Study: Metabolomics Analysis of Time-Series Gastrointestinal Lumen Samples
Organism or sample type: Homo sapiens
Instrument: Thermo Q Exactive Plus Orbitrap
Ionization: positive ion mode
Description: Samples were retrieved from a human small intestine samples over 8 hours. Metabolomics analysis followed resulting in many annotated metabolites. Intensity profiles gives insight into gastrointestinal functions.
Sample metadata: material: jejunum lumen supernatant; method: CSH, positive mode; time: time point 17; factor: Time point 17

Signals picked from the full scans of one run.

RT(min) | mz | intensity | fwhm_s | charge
1.71 | 532.3395 | 4.6e5 | 3 | 1
1.71 | 515.3212 | 3.6e5 | 3 | 1
1.71 | 343.3334 | 1.6e5 | 4 | -
1.71 | 214.0713 | 2.5e5 | 19 | -
1.71 | 482.3627 | 2.5e5 | 4 | 1
1.71 | 656.4238 | 1.2e5 | 2 | -
1.73 | 284.3324 | 4.9e5 | 3 | 1
1.73 | 491.2940 | 1.7e5 | 4 | -
1.74 | 196.1799 | 1.5e5 | 19 | -
1.74 | 278.8944 | 1.7e5 | 10 | -
1.74 | 346.8823 | 1.3e5 | 5 | -
1.75 | 216.9236 | 1.2e5 | 7 | -
1.76 | 214.1130 | 1.4e5 | 7 | -
1.76 | 214.0645 | 1.2e5 | 5 | -
1.77 | 299.2593 | 1.8e5 | 3 | -
1.77 | 198.1787 | 1.6e5 | 2 | -
1.78 | 214.1501 | 4.6e5 | 5 | -
1.79 | 668.3148 | 1.4e5 | 4 | 1
1.80 | 594.3100 | 2.2e5 | 4 | 1
1.80 | 590.2981 | 2.2e5 | 3 | 1
1.80 | 510.1357 | 1.1e5 | 2 | -
1.81 | 127.5868 | 6.5e5 | 3 | -
1.81 | 600.3275 | 5.4e5 | 3 | 1
1.81 | 402.3595 | 4.3e5 | 4 | 1
1.81 | 127.5898 | 4.3e5 | 3 | -
1.81 | 1041.6906 | 3.9e5 | 2 | 1
1.81 | 548.3150 | 3.6e5 | 2 | 1
1.81 | 325.2363 | 3.0e5 | 4 | -
1.81 | 127.8376 | 2.0e5 | 3 | -
1.81 | 510.5692 | 1.7e5 | 2 | -
1.81 | 127.8406 | 1.3e5 | 3 | -
1.81 | 510.1540 | 1.3e5 | 3 | -
1.81 | 228.2334 | 1.2e5 | 5 | -
1.81 | 506.3627 | 1.1e5 | 3 | -
1.81 | 159.0272 | 1.1e5 | 17 | -
1.81 | 324.2910 | 6.0e5 | 3 | 1
1.81 | 307.2282 | 1.2e5 | 3 | -
1.82 | 135.1021 | 5.5e5 | 7 | -
1.82 | 492.3424 | 1.1e5 | 4 | -
1.82 | 369.3493 | 1.1e5 | 2 | -
1.83 | 142.0043 | 2.8e5 | 17 | -
1.83 | 178.1234 | 1.4e5 | 45 | -
1.84 | 316.2859 | 1.1e5 | 3 | -
1.85 | 344.3175 | 2.4e5 | 3 | -
1.85 | 468.3108 | 2.1e5 | 4 | 1
1.85 | 299.2594 | 1.6e5 | 2 | -
1.85 | 198.1967 | 1.2e5 | 14 | -
1.86 | 214.0747 | 3.6e5 | 36 | -
1.87 | 428.3388 | 8.0e5 | 6 | 1
1.87 | 424.8983 | 1.3e5 | 21 | -
1.87 | 389.2680 | 1.1e5 | 4 | -
1.87 | 516.3912 | 1.1e5 | 3 | -
1.87 | 214.1505 | 4.2e5 | 3 | -
1.87 | 412.3438 | 4.1e5 | 6 | 1
1.87 | 472.3651 | 3.2e5 | 5 | 1
1.87 | 351.2518 | 2.6e5 | 3 | -
1.87 | 456.3701 | 2.3e5 | 5 | -
1.87 | 340.2860 | 1.9e5 | 6 | 1
1.87 | 368.3174 | 1.9e5 | 6 | -
1.87 | 196.1620 | 1.4e5 | 23 | -
1.87 | 345.2412 | 1.4e5 | 6 | -
1.88 | 135.1021 | 5.0e5 | 6 | -
1.88 | 464.3156 | 2.3e5 | 4 | 1
1.88 | 541.3372 | 1.8e5 | 3 | 1
1.88 | 536.3811 | 1.8e5 | 4 | 1
1.89 | 326.3794 | 3.9e5 | 3 | 1
1.89 | 214.1129 | 1.3e5 | 2 | -
1.93 | 346.8822 | 1.5e5 | 19 | -
1.93 | 214.0679 | 1.2e5 | 15 | -
1.94 | 342.3379 | 2.3e5 | 3 | -
1.94 | 424.3647 | 1.2e5 | 3 | -
1.95 | 380.3385 | 1.7e5 | 3 | -
1.95 | 275.2592 | 1.4e5 | 3 | -
1.95 | 336.3121 | 1.2e5 | 4 | -
1.96 | 530.3499 | 2.3e5 | 3 | 1
1.96 | 536.3730 | 1.7e5 | 4 | 1
1.96 | 502.3179 | 1.2e5 | 3 | -
1.97 | 196.1810 | 1.7e5 | 27 | -
1.97 | 214.0317 | 4.8e5 | 13 | -
1.97 | 666.4372 | 1.9e5 | 4 | 1
1.97 | 339.2518 | 1.2e5 | 4 | -
1.98 | 351.2517 | 2.8e5 | 3 | 1
1.98 | 252.0468 | 1.3e5 | 12 | -
1.98 | 340.2860 | 1.3e5 | 5 | -
1.99 | 151.0971 | 2.1e5 | 103 | -
1.99 | 450.3233 | 1.1e5 | 3 | 1
1.99 | 362.9278 | 1.1e5 | 19 | -
2.00 | 149.0239 | 2.1e5 | 36 | -
2.00 | 196.1599 | 1.6e5 | 33 | -
2.01 | 198.1774 | 2.1e5 | 6 | -
2.02 | 425.2679 | 2.8e5 | 3 | 1
2.02 | 142.0043 | 2.4e5 | 2 | -
2.03 | 420.3125 | 1.1e5 | 2 | -
2.04 | 198.1774 | 2.4e5 | 2 | -
2.04 | 214.0352 | 4.5e5 | 5 | -
2.04 | 214.0645 | 1.1e5 | 13 | -
2.04 | 196.1565 | 1.1e5 | 19 | -
2.05 | 214.0291 | 2.1e5 | 3 | -
2.05 | 214.1132 | 1.4e5 | 4 | -
2.05 | 401.2679 | 1.4e5 | 3 | -
2.05 | 379.3060 | 1.1e5 | 2 | -
2.06 | 508.1905 | 1.4e5 | 3 | -
2.06 | 480.1595 | 1.3e5 | 2 | -
2.06 | 146.9809 | 1.1e5 | 22 | -
2.06 | 320.2577 | 1.1e5 | 13 | -
2.07 | 356.9107 | 2.6e5 | 21 | -
2.07 | 285.2226 | 1.1e5 | 3 | -
2.07 | 214.1433 | 2.0e5 | 5 | -
2.08 | 339.2520 | 3.7e5 | 3 | -
2.08 | 334.3328 | 1.4e5 | 10 | -
2.08 | 352.3226 | 1.2e5 | 4 | -
2.09 | 288.9232 | 5.4e5 | 23 | -
2.09 | 214.1501 | 4.3e5 | 7 | -
2.09 | 220.9352 | 3.1e5 | 35 | -
2.09 | 141.1392 | 1.5e5 | 36 | -
2.09 | 403.3547 | 1.1e5 | 2 | -
2.10 | 139.1235 | 5.6e5 | 21 | -
2.10 | 413.2679 | 1.4e5 | 15 | -
2.10 | 306.3015 | 1.1e5 | 9 | -
2.10 | 372.3122 | 1.3e5 | 3 | -
2.10 | 198.1967 | 1.2e5 | 7 | -
2.10 | 439.2383 | 1.1e5 | 3 | -
2.11 | 214.1452 | 4.3e5 | 2 | -
2.11 | 393.2418 | 3.6e5 | 3 | 1
2.11 | 355.2856 | 3.2e5 | 3 | 1
2.11 | 214.0712 | 2.0e5 | 6 | -
2.11 | 507.2258 | 1.4e5 | 3 | -
2.11 | 263.2381 | 1.4e5 | 3 | -
2.12 | 368.3539 | 5.1e5 | 3 | 1
2.14 | 226.9522 | 4.3e5 | 22 | -
2.14 | 278.8943 | 2.2e5 | 21 | -
2.14 | 396.3122 | 1.8e5 | 3 | -
2.14 | 417.2420 | 1.6e5 | 3 | -
2.14 | 379.2860 | 1.1e5 | 2 | -
2.14 | 414.8702 | 1.1e5 | 17 | -
2.15 | 214.1489 | 4.9e5 | 4 | 1
2.15 | 142.0043 | 3.1e5 | 8 | -
2.16 | 216.9237 | 1.6e5 | 20 | -
2.17 | 195.1235 | 3.6e5 | 217 | -
2.17 | 214.0354 | 4.8e5 | 3 | -
2.17 | 698.4629 | 1.5e5 | 3 | 1
2.18 | 403.3544 | 3.1e5 | 3 | 1
2.18 | 300.2909 | 2.3e5 | 3 | -
2.18 | 477.1556 | 1.6e5 | 2 | -
2.18 | 341.1801 | 1.2e5 | 2 | -
2.19 | 407.2706 | 4.1e5 | 2 | 1
2.19 | 379.2394 | 2.0e5 | 2 | -
2.19 | 409.1677 | 1.5e5 | 3 | -
2.19 | 347.1972 | 1.4e5 | 2 | -
2.19 | 415.1843 | 1.2e5 | 2 | -
2.20 | 492.3546 | 3.8e5 | 3 | 1
2.20 | 469.2787 | 2.4e5 | 2 | -
2.20 | 464.3237 | 2.9e5 | 3 | -
2.20 | 142.0043 | 2.8e5 | 5 | -
2.21 | 214.0326 | 5.5e5 | 18 | -
2.21 | 524.6057 | 2.6e5 | 4 | -
2.21 | 506.3671 | 1.4e5 | 4 | -
2.21 | 527.7012 | 1.3e5 | 3 | -
2.21 | 630.3091 | 1.1e5 | 4 | -
2.22 | 524.1540 | 5.2e5 | 4 | 1
2.22 | 214.0713 | 2.3e5 | 9 | -
2.22 | 554.3387 | 1.5e5 | 3 | -
2.22 | 672.3021 | 1.2e5 | 4 | -
2.22 | 842.0319 | 1.2e5 | 2 | -
2.23 | 808.0378 | 5.1e5 | 3 | 2
2.23 | 604.3136 | 3.9e5 | 4 | 1
2.23 | 131.3446 | 3.3e5 | 4 | -
2.23 | 543.3477 | 2.8e5 | 3 | 2
2.23 | 198.1775 | 2.5e5 | 18 | -
2.23 | 842.5323 | 2.0e5 | 2 | -
2.23 | 136.5861 | 2.0e5 | 4 | -
2.23 | 372.3124 | 2.0e5 | 3 | -
2.23 | 546.8565 | 1.8e5 | 3 | -
2.23 | 1137.7087 | 1.8e5 | 2 | -
2.23 | 136.5894 | 1.5e5 | 4 | -
2.23 | 611.3327 | 1.4e5 | 2 | -
2.23 | 1047.7404 | 7.3e5 | 3 | 1
2.23 | 131.3414 | 5.2e5 | 4 | -
2.23 | 608.3255 | 4.2e5 | 4 | 1
2.23 | 524.5821 | 3.2e5 | 3 | 1
2.23 | 1070.2221 | 2.7e5 | 2 | -
2.23 | 582.4274 | 2.5e5 | 3 | 1
2.23 | 521.0740 | 2.4e5 | 2 | -
2.23 | 398.3280 | 2.0e5 | 4 | -
2.23 | 355.2855 | 1.8e5 | 2 | -
2.23 | 213.2283 | 1.8e5 | 2 | -
2.23 | 214.9579 | 1.7e5 | 2 | -
2.23 | 184.0742 | 1.6e5 | 3 | -
2.23 | 676.3133 | 1.5e5 | 3 | -
2.23 | 750.3192 | 1.5e5 | 3 | -
2.24 | 568.4105 | 3.7e5 | 3 | -
2.24 | 682.3315 | 3.1e5 | 4 | 1
2.25 | 606.3123 | 1.6e5 | 2 | -
2.25 | 744.3012 | 1.2e5 | 5 | 1
2.26 | 377.2676 | 3.8e5 | 5 | 1
2.26 | 142.0043 | 3.1e5 | 5 | -
2.27 | 196.1197 | 1.1e5 | 10 | -
2.28 | 196.1800 | 1.6e5 | 23 | -
2.29 | 504.3080 | 5.4e5 | 4 | 1
2.29 | 526.2901 | 3.6e5 | 4 | 1
